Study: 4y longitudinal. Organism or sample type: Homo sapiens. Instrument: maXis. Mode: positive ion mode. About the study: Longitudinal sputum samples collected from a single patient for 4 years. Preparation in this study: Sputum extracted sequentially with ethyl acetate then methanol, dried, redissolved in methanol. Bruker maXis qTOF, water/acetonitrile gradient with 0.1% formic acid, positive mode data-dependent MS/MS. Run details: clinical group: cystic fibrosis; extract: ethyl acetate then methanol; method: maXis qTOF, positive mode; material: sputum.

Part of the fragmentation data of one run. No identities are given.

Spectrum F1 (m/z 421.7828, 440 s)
184.0762=23
303.2190=21
309.1232=26
313.2104=28
320.2076=24
321.2140=67
323.2269=20
331.2141=24
333.2368=20
337.2034=33
339.2226=83
340.2283=100
341.4157=28
343.2100=20
357.2329=36
360.8624=21
370.8433=26
378.7684=23
379.2802=21
388.2981=21
396.8509=30
404.8078=23

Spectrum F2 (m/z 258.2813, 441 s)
133.9775=60
139.0065=39
151.0108=35
170.9497=56
172.8833=33
178.9889=33
181.9835=45
198.9200=86
199.9177=39
200.9239=39
202.9258=39
202.9485=51
212.9147=46
215.9456=56
216.9279=94
218.9373=39
229.0989=39
234.9587=42
236.9507=100
252.9557=93
253.9583=50
254.9630=49

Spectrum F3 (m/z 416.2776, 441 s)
137.1310=96
164.0955=52
240.0285=52
265.1120=52
278.9000=56
278.9333=52
296.2042=59
301.0914=63
322.8615=67
326.1383=53
338.9170=82
339.2055=58
343.1989=68
358.2509=62
362.8423=67
373.2771=53
378.2814=57
380.2459=62
387.2791=63
390.9144=62
392.8567=65
416.2814=100

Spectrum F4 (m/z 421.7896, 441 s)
137.1287=25
213.1965=29
240.1056=32
250.2516=25
296.1992=24
314.8903=24
321.2164=48
331.2171=79
337.2290=41
339.2260=100
339.2825=28
343.1905=40
357.2388=38
358.2316=27
360.8926=28
364.2122=34
364.3375=27
374.9092=26
391.0088=30
400.8852=27
419.2441=25
419.2780=25

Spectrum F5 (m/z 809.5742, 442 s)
127.1108=8
146.9861=7
148.9829=8
184.0753=100
197.0522=7
207.9993=11
526.3270=7
537.3374=6
540.8123=7
552.3231=11
578.2661=10
605.5535=13
614.2382=10
623.6555=7
625.5290=9
639.9381=7
676.7779=6
742.2350=7
749.5064=18
784.5831=7
806.6045=7
809.5790=43

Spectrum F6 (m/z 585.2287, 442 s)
140.0880=32
230.9280=38
238.0193=44
292.1422=51
301.1467=40
343.1905=44
383.8363=32
406.8084=40
434.8443=33
454.8317=33
462.8120=46
469.4936=37
475.2335=36
490.3554=28
492.8080=32
517.1806=36
520.7805=40
525.3320=100
526.3377=28
538.2928=30
577.5102=27
583.4067=36

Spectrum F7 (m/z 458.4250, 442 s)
98.0964=31
104.1118=17
123.0665=11
125.0059=16
156.1442=16
157.1320=11
173.0901=15
174.1492=100
175.1488=14
241.9688=11
264.2702=13
273.9071=13
280.1311=13
292.8979=13
322.2181=12
325.3152=50
327.3218=15
332.2189=11
339.2311=22
340.2310=11
341.2429=12
357.2339=19

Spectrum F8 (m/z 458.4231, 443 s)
121.1006=12
122.0948=13
156.1407=64
165.1604=13
172.9513=14
174.1493=100
175.1524=20
195.9669=12
197.9920=14
256.9005=14
264.1343=12
272.9363=15
284.6964=12
316.9278=12
321.2089=12
325.3126=45
326.3172=13
337.6714=14
339.2265=13
340.2179=17
440.4207=12
458.4279=29

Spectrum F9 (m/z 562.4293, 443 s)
104.1219=46
124.9970=62
138.9385=47
184.0790=100
208.9346=43
220.9407=39
294.0878=59
314.2020=40
320.8799=39
360.8661=46
362.8689=39
388.8630=43
397.8546=39
432.7303=47
437.3047=61
438.8209=55
455.9954=46
463.2059=52
478.3667=48
498.3950=41
505.2383=43
559.5213=41

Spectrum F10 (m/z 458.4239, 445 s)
146.9831=17
156.1369=20
174.1517=100
175.1571=18
181.0932=18
200.9461=20
239.8713=17
292.9013=20
313.2035=18
317.1723=20
319.6689=20
321.2066=31
322.3468=18
324.0247=21
325.3079=58
326.3144=19
332.8613=18
336.8637=21
342.8845=18
348.0521=19
364.8658=20
458.4224=29

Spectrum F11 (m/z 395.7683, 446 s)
125.9825=17
179.9915=17
262.9260=17
267.1620=62
268.1736=18
276.0688=21
285.1783=74
286.1788=26
286.9777=18
296.2076=18
298.0395=21
298.1873=20
301.1881=19
303.1462=20
303.1883=100
304.1859=28
313.1938=17
321.1901=17
327.1886=17
329.2077=18
337.2058=17
343.2236=22

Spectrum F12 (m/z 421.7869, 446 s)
123.0842=44
139.0065=38
222.0211=40
240.9124=39
268.2451=39
299.8978=44
319.1974=40
331.2165=69
338.2129=38
339.2257=100
340.2209=45
346.2167=38
356.2197=36
357.2294=68
362.8916=58
376.2784=37
378.7811=40
379.7842=36
380.2595=41
387.2791=45
393.2946=43
399.7583=36
